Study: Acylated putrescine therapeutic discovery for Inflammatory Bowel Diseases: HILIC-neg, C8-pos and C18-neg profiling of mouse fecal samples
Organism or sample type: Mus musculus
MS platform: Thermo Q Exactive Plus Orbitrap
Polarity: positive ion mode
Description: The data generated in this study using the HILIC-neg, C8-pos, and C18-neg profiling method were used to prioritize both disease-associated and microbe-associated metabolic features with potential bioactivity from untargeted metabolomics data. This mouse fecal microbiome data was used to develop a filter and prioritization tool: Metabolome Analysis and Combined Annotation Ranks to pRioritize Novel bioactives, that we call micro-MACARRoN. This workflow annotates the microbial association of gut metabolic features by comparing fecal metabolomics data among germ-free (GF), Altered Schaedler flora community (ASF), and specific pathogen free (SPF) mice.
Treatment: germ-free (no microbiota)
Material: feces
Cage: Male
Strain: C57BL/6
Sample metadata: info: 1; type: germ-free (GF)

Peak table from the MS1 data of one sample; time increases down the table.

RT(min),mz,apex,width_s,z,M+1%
7.79,678.176,3.2e5,8,-,-
7.79,571.427,2.8e5,6,-,-
7.80,878.620,2.9e5,6,1,50
7.80,770.901,1.9e5,6,-,-
7.80,651.475,1.8e5,7,2,103
7.80,755.557,5.8e5,9,-,-
7.80,770.566,3.9e5,8,-,-
7.80,571.176,3.8e5,7,2,42
7.81,677.842,6.0e5,9,-,-
7.81,756.225,2.4e5,6,-,-
7.82,677.173,7.3e5,9,-,-
7.82,666.603,3.7e5,5,1,43
7.82,640.469,2.2e5,5,-,-
7.82,741.216,4.8e5,8,-,-
7.82,985.232,3.7e5,7,-,-
7.82,640.719,3.3e5,5,-,-
7.83,755.891,3.8e5,8,-,-
7.83,740.567,3.0e5,4,-,-
7.83,560.421,2.4e5,7,-,-
7.83,985.734,2.1e5,9,-,-
7.83,718.583,4.9e5,4,1,42
7.83,560.170,3.8e5,9,-,-
7.83,570.925,2.8e5,8,1,21
7.83,443.410,6.7e5,5,-,-
7.83,640.970,2.3e5,7,-,-
7.83,786.479,2.3e5,6,-,-
7.84,522.597,7.7e5,5,1,40
7.84,740.881,6.9e5,9,-,-
7.84,460.436,1.1e6,5,1,29
7.84,984.730,3.5e5,9,-,-
7.84,629.713,3.3e5,10,-,-
7.84,559.919,3.2e5,7,-,-
7.84,833.606,2.0e5,8,3,81
7.85,449.375,4.7e5,9,1,30
7.85,409.383,3.8e5,6,1,37
7.85,548.912,3.1e5,6,-,-
7.85,618.957,2.7e5,8,-,-
7.85,629.461,2.5e5,8,2,97
7.85,307.280,1.7e5,64,-,-
7.87,740.547,4.9e5,9,1,36
7.87,618.706,3.7e5,8,-,-
7.87,549.163,3.2e5,7,2,42
7.87,712.512,3.1e5,3,1,49
7.87,594.507,3.1e5,3,1,47
7.87,594.582,3.0e5,4,1,35
7.87,650.536,2.6e5,4,1,44
7.87,654.603,2.2e5,6,1,52
7.87,497.377,1.7e5,18,-,-
7.88,717.526,9.3e5,5,1,27
7.88,725.871,7.1e5,8,3,109
7.88,572.525,5.1e5,4,1,38
7.88,581.454,5.1e5,8,1,40
7.88,423.360,4.0e5,3,1,39
7.88,819.265,2.1e5,7,-,-
7.88,688.249,1.6e5,6,2,47
7.88,818.930,3.0e5,8,-,-
7.88,549.414,2.2e5,9,-,-
7.88,738.505,3.2e5,3,1,43
7.88,618.456,3.1e5,7,1,33
7.89,726.874,2.8e5,9,-,-
7.89,701.559,2.4e5,5,1,53
7.89,537.905,2.3e5,7,2,84
7.89,721.585,1.1e6,4,1,43
7.89,726.540,5.4e5,8,-,-
7.89,607.700,4.3e5,9,-,-
7.89,401.378,4.1e5,4,1,32
7.89,596.944,3.5e5,6,-,-
7.89,538.156,2.8e5,9,2,39
7.89,1083.715,2.5e5,3,1,59
7.89,818.596,2.3e5,7,-,-
7.89,676.992,1.7e5,5,-,-
7.90,789.579,4.8e5,7,-,-
7.90,803.920,3.0e5,7,3,124
7.90,666.236,2.6e5,5,2,53
7.90,711.196,8.1e5,8,3,155
7.90,706.598,3.7e5,4,1,47
7.91,596.693,4.5e5,7,2,49
7.91,559.472,3.6e5,6,1,43
7.91,804.589,3.1e5,7,-,-
7.91,454.373,2.1e5,5,-,-
7.91,608.201,1.9e5,7,-,-
7.91,665.985,1.7e5,7,2,121
7.91,452.362,7.0e5,7,-,-
7.91,789.245,3.8e5,7,1,54
7.91,596.442,3.2e5,8,1,25
7.91,701.607,2.8e5,4,1,41
7.91,554.515,2.7e5,6,-,-
7.91,699.592,2.5e5,7,-,-
7.92,607.449,3.4e5,9,2,102
7.92,688.499,1.6e5,3,-,-
7.92,481.382,3.2e5,3,1,43
7.92,654.979,2.0e5,6,1,50
7.92,469.344,2.0e5,5,-,-
7.92,453.369,7.6e5,5,-,-
7.92,437.375,4.9e5,5,1,42
7.92,775.238,4.5e5,7,-,-
7.92,585.937,3.3e5,9,-,-
7.92,760.897,2.7e5,6,-,-
7.92,536.503,2.0e5,3,1,44
7.92,677.242,1.9e5,6,-,-
7.92,681.578,1.8e5,5,-,-
7.93,774.569,5.2e5,7,-,-
7.93,446.371,4.3e5,5,-,-
7.93,602.512,3.6e5,4,1,41
7.93,279.232,2.6e5,6,-,-
7.93,486.452,1.6e5,4,-,-
7.93,698.556,1.1e6,4,1,47
7.93,578.478,6.6e5,3,1,41
7.93,425.378,4.0e5,5,1,35
7.93,712.199,3.6e5,7,-,-
7.93,628.552,2.0e5,3,-,-
7.93,853.287,1.6e5,6,-,-
7.94,527.150,1.6e5,10,-,-
7.94,696.520,8.5e5,9,3,124
7.94,774.904,6.6e5,8,-,-
7.94,395.367,4.1e5,4,-,-
7.95,682.514,1.1e6,9,-,-
7.95,502.316,6.7e5,1,1,34
7.95,585.686,5.2e5,7,2,41
7.95,485.290,3.5e5,1,-,-
7.95,789.913,3.4e5,8,-,-
7.95,644.223,3.4e5,7,-,-
7.95,759.894,5.6e5,8,-,-
7.95,585.435,4.0e5,7,-,-
7.95,574.931,3.3e5,9,-,-
7.95,655.230,2.9e5,6,2,66
7.95,775.573,2.7e5,7,-,-
7.95,655.482,2.5e5,9,-,-
7.95,590.478,1.8e5,3,1,45
7.96,760.563,4.4e5,7,-,-
7.96,734.629,3.4e5,7,-,-
7.96,566.478,2.2e5,3,-,-
7.96,526.899,1.9e5,5,-,-
7.96,852.953,1.7e5,8,-,-
7.96,633.217,4.0e5,7,2,54
7.96,643.972,3.0e5,5,2,116
7.96,447.360,1.9e5,7,-,-
7.96,700.595,1.8e5,7,-,-
7.97,760.228,6.9e5,8,1,18
7.97,574.680,4.4e5,9,2,43
7.97,574.430,3.9e5,7,-,-
7.97,1014.253,3.2e5,7,1,33
7.97,838.278,2.2e5,7,3,79
7.97,599.503,1.9e5,4,-,-
7.97,689.559,5.1e5,3,1,49
7.97,632.966,2.9e5,8,2,117
7.97,876.560,2.2e5,4,1,47
7.97,608.609,1.8e5,3,-,-
7.97,412.366,1.7e5,4,-,-
7.98,719.570,8.0e5,4,1,45
7.98,644.725,1.8e5,3,-,-
7.98,563.423,3.4e5,9,2,82
7.99,411.362,5.2e5,4,-,-
7.99,238.067,4.5e5,136,-,-
7.99,560.504,3.6e5,4,1,42
7.99,475.378,2.8e5,4,1,35
7.99,1013.751,2.8e5,9,1,68
7.99,745.219,5.6e5,9,-,-
7.99,636.496,2.9e5,4,1,44
7.99,516.144,1.7e5,7,2,35
8.00,692.004,1.7e5,3,-,-
8.00,582.486,3.3e5,4,1,35
8.00,683.183,1.8e5,9,-,-
8.00,563.674,4.1e5,9,-,-
8.01,745.553,8.0e5,9,1,17
8.01,502.317,6.3e5,1,1,34
8.01,745.887,5.1e5,10,3,67
8.01,621.959,3.4e5,7,2,90
8.01,742.538,3.1e5,5,1,43
8.01,485.290,2.8e5,1,-,-
8.01,780.553,8.5e5,4,1,51
8.01,731.212,5.5e5,9,3,100
8.01,823.267,2.1e5,8,3,141
8.01,692.524,1.8e5,3,1,41
8.01,837.943,1.7e5,8,1,70
8.02,809.261,2.7e5,7,-,-
8.02,680.747,1.9e5,6,-,-
8.02,743.677,1.8e5,4,-,-
8.02,702.651,1.9e5,4,1,51
8.03,611.455,3.1e5,9,-,-
8.03,552.414,2.5e5,6,-,-
8.03,707.606,2.3e5,4,1,44
8.03,730.878,8.6e5,10,1,16
8.03,611.204,4.6e5,8,2,43
8.03,808.927,4.5e5,7,-,-
8.03,622.210,4.4e5,8,2,41
8.03,823.936,2.6e5,7,-,-
8.03,716.666,2.1e5,3,1,46
8.04,552.667,3.4e5,7,-,-
8.04,754.538,2.0e5,4,1,52
8.04,716.871,3.0e5,9,-,-
8.04,665.656,5.0e5,3,1,47
8.04,552.918,2.6e5,8,-,-
8.05,449.154,4.5e5,136,-,-
8.05,610.953,3.3e5,7,1,41
8.05,669.740,2.3e5,7,2,52
8.05,589.692,2.2e5,8,-,-
8.06,600.197,5.0e5,7,-,-
8.06,794.251,5.0e5,8,-,-
8.06,600.448,3.6e5,9,-,-
8.06,808.592,2.7e5,7,-,-
8.06,669.490,1.7e5,10,2,107
8.06,541.911,2.0e5,8,-,-
8.07,541.661,2.9e5,8,-,-
8.07,658.984,2.6e5,6,-,-
8.07,578.513,7.8e5,7,1,37
8.07,658.733,2.7e5,7,-,-
8.07,1065.287,1.6e5,7,-,-
8.08,502.316,5.7e5,1,-,-
8.08,793.917,3.3e5,9,1,62
8.08,485.290,2.8e5,1,-,-
8.08,715.868,6.9e5,9,3,128
8.08,794.585,3.6e5,8,-,-
8.08,541.410,2.4e5,8,-,-
8.08,702.531,2.4e5,6,-,-
8.08,600.699,1.9e5,7,-,-
8.09,449.375,7.6e5,4,1,34
8.09,779.241,4.5e5,8,3,121
8.09,599.946,4.3e5,7,-,-
8.09,458.436,3.4e5,4,1,39
8.09,428.397,2.4e5,5,1,22
8.09,444.420,8.6e5,5,1,35
8.09,589.190,5.0e5,8,-,-
8.09,1042.772,2.2e5,10,-,-
8.10,589.441,3.6e5,7,-,-
8.10,722.554,2.8e5,4,-,-
8.10,556.530,7.6e5,6,1,37
8.10,702.196,4.9e5,9,-,-
8.10,780.245,1.9e5,8,-,-
8.11,701.861,9.5e5,9,-,-
8.11,409.383,7.1e5,5,1,33
8.11,530.403,2.8e5,7,-,-
8.11,700.572,2.6e5,3,1,42
8.11,427.393,7.5e5,5,-,-
8.11,578.435,3.4e5,8,-,-
8.11,765.569,2.9e5,7,-,-
8.11,658.483,1.8e5,9,1,38
8.12,958.646,1.0e6,3,1,58
8.12,963.602,8.5e5,4,1,65
8.12,779.910,4.5e5,8,-,-
8.12,588.940,4.2e5,7,-,-
8.12,638.608,3.4e5,5,1,47
8.12,647.477,2.8e5,6,2,95
8.12,1043.274,2.8e5,9,2,76
8.12,540.535,7.5e5,3,1,38
8.12,433.404,2.2e5,3,1,38
8.12,546.486,2.1e5,3,1,43
8.12,857.625,2.0e5,6,3,87
8.12,597.449,8.8e5,4,1,40
8.12,764.900,7.3e5,8,3,70
8.12,578.184,5.0e5,9,-,-
8.12,577.933,4.0e5,7,1,23
8.12,530.654,3.0e5,8,-,-
8.12,524.504,2.9e5,4,1,42
8.12,474.452,2.4e5,3,1,30
8.12,843.283,2.1e5,8,-,-
8.13,636.721,4.5e5,8,2,44
8.13,647.727,3.6e5,8,2,61
8.13,479.407,3.1e5,3,1,28
8.13,412.415,3.1e5,3,1,26
8.13,636.470,3.4e5,7,-,-
8.13,439.392,1.6e5,3,-,-
8.14,472.436,1.9e5,4,-,-
8.14,554.514,3.1e5,4,-,-
8.14,455.409,2.2e5,4,1,44
8.14,842.614,1.9e5,7,3,169
8.15,625.463,3.9e5,7,1,28
8.15,536.504,3.2e5,4,1,38
8.15,786.572,2.9e5,4,1,53
8.15,828.608,2.8e5,5,-,-
8.15,530.905,2.2e5,6,-,-
8.15,437.375,1.1e6,4,1,35
8.15,764.566,5.3e5,9,-,-
8.15,560.504,5.1e5,4,1,40
8.15,625.714,4.7e5,6,-,-
8.15,636.971,3.5e5,8,-,-
8.15,567.679,2.0e5,7,-,-
8.15,430.425,1.9e5,3,-,-
8.16,415.393,8.3e5,4,1,29
8.16,749.890,6.5e5,8,3,117
8.16,614.958,3.5e5,9,-,-
8.16,827.939,2.7e5,7,1,55
8.16,432.420,2.5e5,3,1,29
8.16,857.515,2.2e5,4,1,50
8.16,582.486,1.8e5,4,1,35
8.16,852.560,1.1e6,3,1,47
8.16,625.965,4.0e5,6,-,-
8.16,566.927,3.3e5,8,2,92
8.16,626.216,2.6e5,5,-,-
8.17,575.503,9.2e5,3,1,41
8.17,567.177,4.6e5,8,-,-
8.17,835.533,4.2e5,4,1,53
8.17,750.894,2.7e5,8,-,-
8.17,814.267,2.0e5,7,-,-
8.17,306.277,7.6e5,53,-,-
8.17,750.559,5.5e5,8,-,-
8.17,735.884,5.4e5,9,-,-
8.17,278.245,4.3e5,34,1,18
8.17,828.274,3.2e5,7,-,-
8.17,813.933,3.0e5,7,-,-
8.17,673.495,2.2e5,8,-,-
8.17,684.251,1.8e5,7,2,47
8.18,736.218,3.2e5,7,-,-
8.18,556.422,3.0e5,7,-,-
8.18,502.316,2.9e5,1,-,-
8.18,813.264,2.6e5,9,3,162
8.19,735.215,6.5e5,10,3,127
8.19,614.707,5.7e5,8,2,38
8.19,762.609,4.3e5,3,1,47
8.19,556.171,3.8e5,8,2,34
8.19,798.589,3.5e5,9,-,-
8.19,490.426,3.4e5,7,-,-
8.19,614.457,3.3e5,9,1,35
8.19,718.538,2.6e5,5,1,51
8.19,785.594,1.8e5,4,-,-
8.19,876.560,1.8e5,5,1,63
8.20,661.987,2.3e5,8,-,-
8.20,673.244,2.3e5,7,-,-
8.20,662.237,2.8e5,10,-,-
8.21,555.920,3.0e5,9,-,-
8.21,662.488,2.1e5,9,-,-
8.22,536.166,1.1e6,4,1,45
8.22,584.502,7.3e5,4,1,40
8.22,603.701,4.8e5,8,-,-
8.22,562.520,4.7e5,4,1,40
8.22,798.923,4.6e5,9,3,75
8.22,720.540,1.1e6,10,3,125
8.22,721.877,2.3e5,6,-,-
8.23,603.450,4.3e5,8,2,95
8.23,538.163,3.1e5,4,1,39
8.24,721.543,4.1e5,10,-,-
8.24,544.914,3.4e5,9,2,95
8.24,604.203,2.0e5,9,-,-
8.24,1071.794,1.9e5,9,2,132
8.24,545.666,1.8e5,7,-,-
8.24,799.591,1.7e5,8,-,-
8.24,793.545,1.7e5,3,1,40
8.24,725.556,1.1e6,3,1,45
8.24,780.554,8.8e5,5,1,52
8.24,592.444,3.9e5,9,1,21
8.24,784.917,2.4e5,7,-,-
8.24,651.482,3.1e5,9,-,-
8.25,593.196,2.4e5,7,-,-
8.25,512.447,2.0e5,4,1,47
8.25,784.248,6.1e5,9,-,-
8.25,694.635,4.4e5,5,1,51
8.25,651.231,4.3e5,6,2,44
8.25,535.434,2.3e5,7,1,42
8.25,640.726,1.9e5,8,-,-
8.26,545.164,5.1e5,9,-,-
8.26,592.945,3.4e5,7,-,-
8.26,650.980,3.2e5,9,1,30
8.26,630.509,2.4e5,4,1,40
8.26,862.297,2.1e5,6,3,91
8.26,635.465,3.2e5,4,-,-
8.26,548.403,3.0e5,4,-,-
8.26,604.528,2.1e5,4,1,43
8.26,847.287,2.0e5,5,-,-
8.27,744.554,8.2e5,4,1,49
8.27,569.382,5.8e5,4,1,36
8.27,592.694,4.6e5,7,-,-
8.27,783.913,4.6e5,8,-,-
8.27,582.546,2.0e5,3,1,53
8.27,407.320,1.7e5,3,-,-
8.28,547.400,7.6e5,5,-,-
8.28,724.570,5.2e5,4,-,-
8.28,639.974,3.1e5,7,2,106
8.28,847.621,2.4e5,8,3,96
8.28,702.588,1.9e5,3,-,-
8.28,830.570,1.6e5,4,1,52
8.28,640.224,4.3e5,7,-,-
8.29,934.647,5.4e5,4,1,53
8.29,769.238,4.9e5,9,3,126
8.29,833.280,2.5e5,7,-,-
8.29,939.602,1.1e6,4,1,54
8.29,581.688,4.8e5,8,2,37
8.29,502.316,2.6e5,2,-,-
8.30,755.231,5.7e5,8,-,-
8.30,629.469,3.5e5,7,-,-
8.30,682.634,2.3e5,5,1,56
8.30,451.412,1.9e5,4,1,31
8.30,581.939,3.6e5,8,-,-
8.30,768.554,2.6e5,3,-,-
8.30,571.183,2.3e5,5,-,-
8.30,607.391,2.0e5,3,1,51
8.31,832.946,3.3e5,8,-,-
8.31,676.497,1.7e5,7,-,-
8.32,629.218,4.9e5,7,2,40
8.32,536.504,1.7e5,4,-,-
8.32,804.551,9.6e5,4,1,46
8.32,754.897,7.8e5,9,1,13
8.32,581.436,6.1e5,7,1,40
8.32,618.211,5.1e5,8,-,-
8.32,628.967,3.2e5,7,-,-
8.32,622.613,2.2e5,4,1,45
8.32,740.521,1.9e5,2,1,47
8.32,425.399,1.8e5,6,-,-
8.33,550.417,5.8e5,4,-,-
8.33,570.681,4.5e5,9,-,-
8.33,832.611,2.2e5,8,-,-
